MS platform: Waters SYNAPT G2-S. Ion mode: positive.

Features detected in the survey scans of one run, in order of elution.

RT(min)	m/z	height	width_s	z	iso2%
17.90	758.5643	5.7e2	100	-	-
17.90	149.0601	5.5e2	102	-	-
17.90	213.2404	5.2e2	58	-	-
17.90	784.4894	4.4e2	34	-	-
17.96	296.2938	1.5e3	202	-	-
17.96	195.1573	1.0e3	149	-	-
17.96	227.2004	9.5e2	230	-	-
17.96	343.9925	7.6e2	61	-	-
17.96	120.1021	6.4e2	49	-	-
17.96	388.2531	6.0e2	91	-	-
17.96	170.1179	5.8e2	120	-	-
17.96	814.6274	5.5e2	81	-	-
17.96	628.4983	5.2e2	74	-	-
17.96	577.3672	4.9e2	78	-	-
17.96	224.1764	4.3e2	37	-	-
17.96	411.3712	4.0e2	25	-	-
18.04	323.1958	1.5e3	198	-	-
18.04	358.0669	1.1e3	110	-	-
18.04	428.3729	5.7e2	135	-	-
18.04	180.1019	5.2e2	61	-	-
18.04	794.7133	5.0e2	49	-	-
18.04	763.5489	3.9e2	42	-	-
18.10	343.2950	1.3e3	90	-	-
18.10	138.0916	1.3e3	247	-	-
18.10	693.1782	8.9e2	78	-	-
18.10	768.7036	5.3e2	62	-	-
18.10	376.2580	5.1e2	49	-	-
18.10	418.0342	5.1e2	49	-	-
18.10	193.1469	4.8e2	29	-	-
18.10	451.3619	4.6e2	66	-	-
18.10	744.5454	4.5e2	41	-	-
18.18	277.1898	1.1e3	34	-	-
18.18	796.7381	7.7e2	124	1	-
18.18	672.5237	5.0e2	120	-	-
18.18	315.1785	4.9e2	120	-	-
18.18	164.1069	4.6e2	86	-	-
18.24	705.1362	1.6e3	16	-	-
18.24	512.4135	7.9e2	152	-	-
18.24	313.3214	7.5e2	161	-	-
18.24	644.4911	6.7e2	156	-	-
18.24	354.2845	6.6e2	239	-	-
18.24	520.3365	6.3e2	20	-	-
18.24	445.2891	5.2e2	62	-	-
18.24	552.6385	5.0e2	20	-	-
18.24	194.1182	4.9e2	107	-	-
18.24	821.7400	4.3e2	49	-	-
18.24	208.1335	4.0e2	58	-	-
18.24	760.5883	3.6e2	46	-	-
18.30	311.2045	1.1e3	149	-	-
18.30	238.1801	9.7e2	107	-	-
18.30	371.3259	9.2e2	147	-	-
18.30	789.6353	8.0e2	32	-	-
18.30	195.1232	7.3e2	95	-	-
18.30	270.3151	6.6e2	161	-	-
18.30	710.1934	6.5e2	53	-	-
18.30	696.4357	6.1e2	176	-	-
18.30	162.0918	6.0e2	95	-	-
18.30	816.6467	5.8e2	78	-	-
18.30	803.6544	5.6e2	37	-	-
18.30	794.7227	5.4e2	54	-	-
18.38	242.2839	1.5e3	266	-	-
18.38	459.2795	8.8e2	53	-	-
18.38	175.1328	7.9e2	136	-	-
18.38	839.6240	6.8e2	98	-	-
18.38	185.1654	6.2e2	103	-	-
18.38	235.1818	5.7e2	29	-	-
18.38	281.1000	5.2e2	66	-	-
18.38	849.7692	5.2e2	54	-	-
18.38	790.5883	4.5e2	53	-	-
18.38	787.6203	4.4e2	36	-	-
18.38	765.5414	4.3e2	50	-	-
18.44	170.1369	1.2e3	234	-	-
18.44	476.3050	1.2e3	156	-	-
18.44	210.1575	1.1e3	198	-	-
18.44	103.0759	7.0e2	201	-	-
18.44	813.6193	6.7e2	25	-	-
18.44	327.0770	6.7e2	173	-	-
18.44	357.0101	5.2e2	41	-	-
18.44	702.4115	5.0e2	22	-	-
18.44	311.2678	4.2e2	32	-	-
18.52	241.2354	1.4e3	276	-	-
18.52	322.2116	1.3e3	110	-	-
18.52	780.1413	9.9e2	29	-	-
18.52	267.2054	4.9e2	25	-	-
18.52	271.1510	4.8e2	37	-	-
18.52	831.6955	4.8e2	41	-	-
18.52	253.1912	4.7e2	29	-	-
18.58	407.3355	8.6e2	103	-	-
18.58	523.5995	6.7e2	230	-	-
18.58	388.2556	6.3e2	58	-	-
18.58	379.1931	6.2e2	49	-	-
18.58	669.6194	6.1e2	115	-	-
18.58	184.1703	5.9e2	71	-	-
18.58	590.4231	5.8e2	103	-	-
18.58	577.5175	5.5e2	103	-	-
18.58	774.5988	5.5e2	37	-	-
18.58	324.2012	5.0e2	32	-	-
18.58	584.4709	4.3e2	37	-	-
18.58	496.4186	4.1e2	49	-	-
18.58	570.4601	4.1e2	41	-	-
18.58	621.3928	4.0e2	29	-	-
18.58	335.1656	3.4e2	37	-	-
18.66	327.1999	2.2e3	218	-	-
18.66	341.3521	1.0e3	135	-	-
18.66	343.2909	8.5e2	37	-	-
18.66	211.1807	7.1e2	185	-	-
18.66	305.1864	6.3e2	136	-	-
18.66	441.3200	6.0e2	181	-	-
18.66	349.3316	5.9e2	103	-	-
18.66	207.1491	5.5e2	98	-	-
18.66	773.5740	5.3e2	144	-	-
18.66	788.6208	5.1e2	66	-	-
18.66	694.1810	4.8e2	41	-	-
18.66	825.7685	3.8e2	29	-	-
18.66	198.1848	3.4e2	29	-	-
18.72	124.0873	1.3e3	151	-	-
18.72	432.2789	8.7e2	291	-	-
18.72	523.4747	8.2e2	29	-	-
18.72	311.2006	7.1e2	20	-	-
18.72	796.7253	7.0e2	34	-	-
18.72	325.3288	6.4e2	86	-	-
18.72	803.6422	5.9e2	58	-	-
18.72	502.3728	4.6e2	140	-	-
18.72	284.0477	4.6e2	71	-	-
18.78	237.1961	1.5e3	181	-	-
18.78	668.6167	1.2e3	144	-	-
18.78	199.1802	1.1e3	62	-	-
18.78	182.1905	1.0e3	201	-	-
18.78	325.2110	7.0e2	181	-	-
18.78	810.7548	6.7e2	58	-	-
18.78	220.1693	6.6e2	144	-	-
18.78	349.3280	6.2e2	140	-	-
18.78	399.3571	5.9e2	296	-	-
18.78	813.6350	5.8e2	50	-	-
18.78	520.1347	4.9e2	103	-	-
18.78	118.0654	4.5e2	91	-	-
18.78	401.2380	4.4e2	29	-	-
18.78	272.2585	4.0e2	58	-	-
18.86	170.1654	1.4e3	95	-	-
18.86	277.1906	1.1e3	49	-	-
18.86	415.2524	1.1e3	103	-	-
18.86	689.2079	8.2e2	53	-	-
18.86	556.4391	8.2e2	103	-	-
18.86	815.6308	7.1e2	86	-	-
18.86	224.1643	5.6e2	83	-	-
18.86	753.2414	5.3e2	46	-	-
18.86	731.1250	5.3e2	66	-	-
18.86	688.5204	4.9e2	71	-	-
18.86	279.2052	4.9e2	54	-	-
18.86	239.1766	4.7e2	66	-	-
18.86	344.2993	3.4e2	20	-	-
18.92	184.1809	1.7e3	78	-	-
18.92	707.1260	1.4e3	176	-	-
18.92	137.0463	1.2e3	70	-	-
18.92	307.0435	1.0e3	70	-	-
18.92	520.3304	9.4e2	215	-	-
18.92	818.6618	7.0e2	108	-	-
18.92	343.3006	6.5e2	58	-	-
18.92	154.1229	5.2e2	112	-	-
18.92	575.5035	4.9e2	42	-	-
18.92	445.2621	4.7e2	29	-	-
18.92	109.1015	4.4e2	32	-	-
18.92	604.5358	3.9e2	29	-	-
19.00	214.2529	2.0e3	247	-	-
19.00	710.2055	1.2e3	61	1	-
19.00	311.2938	9.7e2	149	-	-
19.00	600.4690	7.7e2	173	-	-
19.00	363.3095	6.4e2	198	-	-
19.00	175.1332	5.6e2	42	-	-
19.00	781.1600	5.5e2	32	-	-
19.00	570.5952	5.1e2	78	-	-
19.00	244.7864	4.7e2	25	-	-
19.00	546.3940	4.5e2	46	-	-
19.00	563.4999	4.3e2	34	-	-
19.00	351.0972	3.5e2	17	-	-
19.06	815.6520	9.8e2	107	-	-
19.06	468.3872	6.5e2	255	-	-
19.06	615.1780	5.5e2	58	-	-
19.06	543.1322	4.9e2	29	-	-
19.06	509.3653	4.7e2	17	-	-
19.06	839.6402	4.5e2	73	-	-
19.14	763.2178	1.7e3	79	-	-
19.14	608.3919	1.0e3	58	-	-
19.14	241.2695	1.0e3	41	-	-
19.14	193.1436	8.1e2	17	-	-
19.14	822.7456	7.4e2	157	-	-
19.14	710.1946	6.7e2	17	1	-
19.14	693.1820	5.9e2	111	-	-
19.14	193.0348	5.3e2	132	-	-
19.14	614.4800	5.0e2	123	-	-
19.14	702.5355	4.2e2	29	-	-
19.20	261.1306	1.8e3	165	-	-
19.20	487.5042	1.5e3	135	-	-
19.20	608.3821	8.6e2	206	-	-
19.20	427.3884	8.2e2	308	-	-
19.20	792.6668	8.2e2	49	-	-
19.20	327.0755	6.3e2	24	-	-
19.20	308.2322	5.9e2	112	-	-
19.20	213.2419	5.6e2	20	-	-
19.20	166.1342	5.5e2	66	-	-
19.20	170.1298	5.3e2	54	-	-
19.20	810.7455	4.8e2	58	-	-
19.20	567.3291	4.6e2	32	-	-
19.26	237.1596	1.1e3	144	-	-
19.26	228.1000	5.6e2	41	-	-
19.26	202.1803	4.1e2	24	-	-
19.26	402.4092	4.0e2	29	-	-
19.26	343.9925	3.8e2	37	-	-
19.34	182.1732	9.2e2	218	-	-
19.34	223.2164	9.2e2	189	-	-
19.34	318.2785	6.5e2	115	-	-
19.34	196.1686	5.5e2	29	-	-
19.34	503.3042	5.4e2	50	-	-
19.34	827.6510	5.3e2	95	-	-
19.34	335.3425	5.0e2	41	-	-
19.34	284.2938	4.1e2	78	-	-
19.34	285.2910	3.9e2	71	-	-
19.40	231.2510	1.3e3	345	-	-
19.40	166.1591	8.1e2	276	-	-
19.40	400.9833	7.0e2	91	-	-
19.40	764.2175	5.9e2	41	-	-
19.40	703.5026	5.1e2	100	-	-
19.40	164.1071	5.1e2	58	-	-
19.40	672.5196	4.8e2	25	-	-
19.40	225.1598	4.1e2	49	-	-
19.40	135.0807	4.1e2	41	-	-
19.40	370.3867	4.0e2	90	-	-
19.48	239.1485	7.5e2	25	-	-
19.48	786.6064	7.4e2	86	-	-
19.48	207.1858	7.3e2	213	-	-
19.48	151.0967	6.9e2	29	-	-
19.48	222.0854	6.4e2	74	-	-
19.48	256.2622	5.5e2	49	-	-
19.48	816.6359	5.0e2	54	-	-
19.48	634.4497	3.7e2	49	-	-
19.54	752.2407	1.9e3	50	-	-
19.54	296.2942	1.6e3	119	-	-
19.54	349.1814	1.3e3	86	-	-
19.54	843.6667	8.2e2	98	-	-
19.54	358.0661	7.5e2	54	-	-
19.54	366.1609	6.6e2	69	-	-
19.54	457.2692	6.1e2	144	-	-
19.54	267.2162	5.0e2	20	-	-
19.62	210.1834	9.4e2	44	-	-
19.62	133.0640	9.3e2	139	-	-
19.62	250.1917	8.5e2	78	-	-
19.62	212.1645	7.1e2	411	-	-
19.62	603.5306	6.4e2	149	-	-
19.62	195.1224	6.4e2	62	-	-
19.62	269.2675	5.6e2	65	-	-
19.62	516.5421	5.5e2	58	-	-
19.62	843.6910	5.4e2	86	-	-
19.62	292.1887	4.9e2	41	-	-
19.62	198.1592	4.5e2	25	-	-
19.62	306.1634	4.5e2	20	-	-
19.62	281.0992	4.1e2	29	-	-
19.68	781.1469	1.5e3	135	-	-
19.68	210.1584	9.8e2	86	-	-
19.68	270.2171	6.7e2	69	-	-
19.68	393.2077	5.7e2	54	-	-
19.68	366.4093	4.9e2	78	-	-
19.68	118.0658	4.8e2	32	-	-
19.68	828.5156	4.7e2	61	-	-
19.74	752.2294	2.6e3	58	1	-
19.74	327.3805	1.1e3	198	-	-
19.74	614.1716	1.0e3	42	-	-
19.74	188.1283	6.9e2	41	-	-
19.74	324.2304	5.0e2	49	-	-
19.74	137.1075	4.7e2	49	-	-
19.82	313.3192	6.6e2	54	-	-
19.82	830.6723	4.9e2	20	-	-
19.82	143.1184	4.1e2	20	-	-
19.82	790.5902	3.8e2	86	-	-
19.88	470.5782	7.2e2	127	-	-
19.88	328.2108	6.8e2	57	-	-
19.88	409.2759	6.5e2	37	-	-
19.88	407.3353	6.5e2	25	-	-
19.88	783.1421	5.6e2	74	-	-
19.88	468.5807	5.4e2	193	-	-
19.88	731.1280	4.5e2	29	-	-
19.96	193.1456	7.9e2	189	-	-
19.96	369.4289	5.9e2	54	-	-
19.96	848.7658	5.6e2	58	-	-
19.96	437.2342	5.4e2	17	-	-
19.96	239.1474	5.3e2	32	-	-
19.96	144.1020	5.1e2	71	-	-
19.96	338.6867	4.7e2	57	-	-
19.96	577.3355	3.8e2	25	-	-
20.02	817.6481	7.3e2	34	-	-
20.02	452.6064	6.0e2	225	-	-
20.02	835.5887	5.5e2	107	-	-
20.02	136.0624	5.5e2	123	-	-
20.02	351.1409	5.2e2	34	-	-
20.02	305.1862	5.0e2	49	-	-
20.02	633.1082	4.9e2	127	-	-
20.02	213.2409	4.6e2	62	-	-
20.02	566.6221	4.5e2	41	-	-
20.02	429.2943	4.1e2	25	-	-
20.02	611.3587	4.0e2	32	-	-
20.02	479.6262	3.8e2	66	-	-
20.02	313.2754	3.7e2	32	-	-
20.10	689.1986	1.1e3	95	-	-
20.10	268.1628	9.3e2	156	-	-
20.10	457.3006	6.5e2	65	-	-
20.10	472.5758	5.0e2	49	-	-
20.10	710.2107	5.0e2	54	-	-
20.10	482.4016	4.0e2	34	-	-
20.10	208.1334	3.9e2	37	-	-
20.16	503.3336	7.4e2	193	-	-
20.16	393.2085	7.0e2	98	-	-
20.16	230.1520	6.7e2	147	-	-
20.16	193.1696	5.9e2	235	-	-
20.16	628.4959	4.5e2	41	-	-
20.16	461.1983	4.1e2	57	-	-
20.16	367.1584	4.0e2	36	-	-
20.22	836.2226	9.3e2	24	-	-
20.22	320.2932	8.2e2	213	-	-
20.22	318.7189	7.8e2	198	-	-
20.22	129.1025	7.2e2	151	-	-
20.22	366.1581	6.3e2	29	-	-
20.22	732.5452	5.7e2	20	-	-
20.22	764.2139	5.5e2	37	-	-
20.22	198.1606	4.2e2	37	-	-
20.22	165.1391	3.8e2	34	-	-
20.30	252.2033	5.3e2	49	-	-
20.30	119.0889	5.3e2	144	-	-
20.30	260.7609	5.2e2	135	-	-
20.30	561.3589	4.5e2	69	-	-
20.30	410.2864	4.4e2	29	-	-
20.30	271.1517	4.3e2	98	-	-
20.30	846.6900	3.8e2	42	-	-
20.30	151.0980	3.8e2	37	-	-
20.36	170.1294	1.1e3	32	-	-
20.36	252.1712	1.0e3	49	-	-
20.36	454.6037	6.6e2	237	-	-
20.36	213.8472	6.2e2	140	-	-
20.36	629.3172	6.1e2	57	-	-
20.36	737.4745	4.7e2	29	-	-
20.36	381.1085	3.8e2	25	-	-
20.44	401.2648	5.9e2	95	-	-
20.44	827.6508	5.5e2	37	-	-
20.44	238.1816	5.1e2	50	-	-
20.44	226.1435	4.8e2	54	-	-
20.44	359.2408	4.4e2	29	-	-
20.44	153.0919	4.2e2	53	-	-
20.44	688.5213	3.3e2	32	-	-
20.44	164.1077	3.2e2	29	-	-
20.44	166.1339	3.0e2	17	-	-
20.50	664.4629	8.5e2	66	-	-
20.50	244.7867	6.5e2	128	-	-
20.50	184.1786	6.5e2	34	-	-
20.50	792.6730	6.5e2	69	-	-
20.50	246.1252	5.8e2	90	-	-
20.50	605.3851	4.8e2	20	-	-
20.50	564.6041	3.8e2	29	-	-
20.50	804.6008	3.1e2	41	-	-
20.58	104.1075	2.7e3	57	-	-
20.58	304.7419	6.4e2	132	-	-
20.58	389.2508	4.6e2	37	-	-
20.58	407.3367	4.5e2	25	-	-
20.58	796.7356	4.3e2	71	-	-
20.58	789.6090	3.3e2	42	-	-
20.64	753.2375	7.3e2	193	-	-
20.64	561.3761	6.8e2	46	-	-
20.64	547.3221	5.9e2	46	-	-
20.64	489.3130	5.8e2	32	-	-
20.64	212.2009	5.6e2	176	-	-
20.64	665.4135	5.2e2	29	-	-
20.64	679.4348	4.3e2	20	-	-
20.64	365.2758	3.8e2	25	-	-
20.70	523.3023	7.7e2	107	-	-
20.70	210.1867	6.8e2	37	-	-
20.70	732.5334	3.9e2	29	-	-
20.70	832.6461	3.7e2	32	-	-
20.70	614.4819	3.6e2	24	-	-
20.70	521.1361	3.1e2	46	-	-
20.78	241.2715	1.1e3	276	-	-
20.78	309.2201	9.9e2	32	-	-
20.78	621.3938	9.0e2	206	-	-
20.78	241.2378	8.9e2	37	-	-
20.78	761.3905	7.2e2	161	-	-
20.78	473.3086	7.1e2	34	-	-
20.78	325.3276	5.4e2	140	-	-
20.78	393.3026	4.3e2	20	-	-
20.78	389.3950	3.9e2	46	-	-
20.84	503.2972	4.4e2	29	-	-
20.84	289.7770	3.4e2	73	-	-
20.92	831.6642	8.4e2	46	-	-
20.92	266.1952	7.3e2	91	-	-
20.92	717.3693	6.7e2	69	-	-
20.92	347.1763	6.0e2	34	-	-
20.92	345.1676	5.9e2	41	-	-
20.92	162.9001	4.8e2	73	-	-
20.92	297.2972	3.9e2	37	-	-
20.92	270.3165	3.9e2	29	-	-
20.98	750.5568	1.0e3	20	1	-
20.98	371.2229	7.7e2	41	-	-
20.98	483.2176	7.0e2	115	-	-
20.98	818.6667	5.1e2	53	-	-
20.98	328.2091	4.6e2	49	-	-
